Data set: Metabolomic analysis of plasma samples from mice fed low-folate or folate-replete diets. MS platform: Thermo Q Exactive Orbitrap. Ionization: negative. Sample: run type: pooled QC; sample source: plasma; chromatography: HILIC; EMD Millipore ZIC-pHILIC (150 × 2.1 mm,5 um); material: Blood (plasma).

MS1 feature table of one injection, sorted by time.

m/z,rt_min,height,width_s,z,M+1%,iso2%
192.912,15.17,4.7e4,106,-,-,-
152.972,15.19,2.8e4,154,-,-,-
80.965,15.21,2.5e5,11,-,-,-
121.030,15.21,2.4e5,15,-,-,-
95.980,15.21,1.9e5,175,-,-,-
299.914,15.21,2.4e4,185,-,-,-
273.884,15.23,3.9e4,113,-,-,-
436.859,15.23,2.7e4,115,-,-,-
114.936,15.25,5.9e4,7,-,-,-
181.088,15.25,2.5e4,320,-,-,-
398.874,15.29,3.7e4,192,-,-,-
114.933,15.29,3.5e4,9,-,-,-
80.965,15.37,2.5e5,10,-,-,-
121.030,15.43,2.3e5,12,-,-,-
114.936,15.43,6.2e4,123,-,-,-
79.957,15.43,2.4e4,46,-,-,-
274.881,15.46,3.0e4,69,-,-,-
96.978,15.50,1.3e5,327,-,-,-
90.972,15.52,1.3e5,333,-,-,-
125.900,15.62,7.7e4,51,-,-,-
196.904,15.70,4.5e4,114,-,-,-
254.885,15.74,2.8e4,29,-,-,-
562.859,15.74,2.4e4,21,-,-,-
378.845,15.76,3.2e4,19,-,-,-
400.826,15.76,2.6e4,22,-,-,-
471.963,15.76,2.2e4,17,-,-,-
282.856,15.78,1.2e5,18,-,-,-
484.881,15.78,7.8e4,21,1,38,-
370.870,15.78,7.2e4,95,-,-,-
293.892,15.78,6.0e4,135,-,-,-
396.866,15.78,4.8e4,30,1,31,-
135.945,15.78,4.7e4,129,-,-,-
118.942,15.78,4.0e4,23,-,-,-
294.889,15.78,3.9e4,131,-,-,-
136.992,15.78,3.4e4,136,-,-,-
474.844,15.78,3.0e4,17,1,34,-
406.904,15.80,2.3e5,129,1,23,-
158.926,15.80,8.7e4,21,-,-,-
254.982,15.80,5.6e4,13,-,-,-
350.861,15.80,3.9e4,120,-,-,-
329.925,15.80,3.3e4,141,-,-,-
322.849,15.80,2.7e4,17,-,-,-
298.830,15.80,2.7e4,18,-,-,-
276.848,15.80,2.3e4,21,-,-,-
311.902,15.82,4.1e4,142,-,-,-
388.893,15.82,2.7e4,27,-,-,-
272.884,15.84,1.5e5,157,-,-,-
318.859,15.84,1.4e5,16,-,-,-
208.935,15.84,9.6e4,117,-,-,-
210.932,15.84,4.5e4,74,-,-,-
310.903,15.86,1.7e5,162,-,-,-
340.841,15.86,5.5e4,16,-,-,-
362.823,15.86,3.1e4,15,-,-,-
338.896,15.88,3.4e4,86,-,-,-
467.142,15.90,4.4e4,91,1,30,-
220.937,15.92,7.1e4,317,-,-,-
78.959,15.92,3.4e4,55,-,-,-
408.900,15.94,3.5e4,24,-,-,-
242.962,15.98,2.3e4,85,-,-,-
281.249,16.04,1.7e5,5,-,-,-
234.922,16.08,9.8e4,177,-,-,-
265.149,16.12,4.2e4,160,-,-,-
216.923,16.12,3.0e4,94,-,-,-
330.923,16.12,2.2e4,169,-,-,-
328.926,16.14,1.7e5,208,-,-,-
286.913,16.16,6.2e4,89,-,-,-
140.966,16.16,4.9e4,211,-,-,-
411.091,16.16,3.9e4,89,-,-,-
398.825,16.16,3.1e4,15,-,-,-
319.900,16.16,2.4e4,171,-,-,-
172.951,16.16,2.2e4,109,-,-,-
80.965,16.27,2.5e5,13,-,-,-
94.993,16.29,1.3e5,30,-,-,-
392.865,16.31,6.3e4,182,-,-,-
235.954,16.31,2.6e4,97,-,-,-
281.151,16.33,3.0e4,253,-,-,-
174.955,16.35,2.4e5,199,-,-,-
121.030,16.37,2.4e5,28,-,-,-
325.185,16.41,2.2e4,141,-,-,-
80.965,16.43,2.5e5,5,-,-,-
123.902,16.43,2.3e5,219,-,-,-
156.944,16.49,1.7e5,236,-,-,-
313.932,16.53,4.0e4,114,-,-,-
288.910,16.55,2.4e4,98,-,-,-
170.997,16.57,2.3e5,160,-,-,-
155.947,16.59,1.7e5,197,-,-,-
156.955,16.69,7.6e4,207,-,-,-
136.937,16.69,2.8e4,123,-,-,-
80.965,16.71,2.5e5,11,-,-,-
250.948,16.75,1.1e5,211,-,-,-
156.952,16.83,3.6e4,173,-,-,-
414.847,16.85,5.5e4,168,-,-,-
314.887,16.87,1.0e5,202,-,-,-
212.835,16.87,3.7e4,129,-,-,-
420.856,16.87,3.3e4,199,-,-,-
233.925,16.91,1.5e5,185,-,-,-
80.965,16.97,2.4e5,7,-,-,-
174.963,16.99,5.2e4,202,-,-,-
121.030,17.01,2.4e5,15,-,-,-
80.965,17.03,2.4e5,6,-,-,-
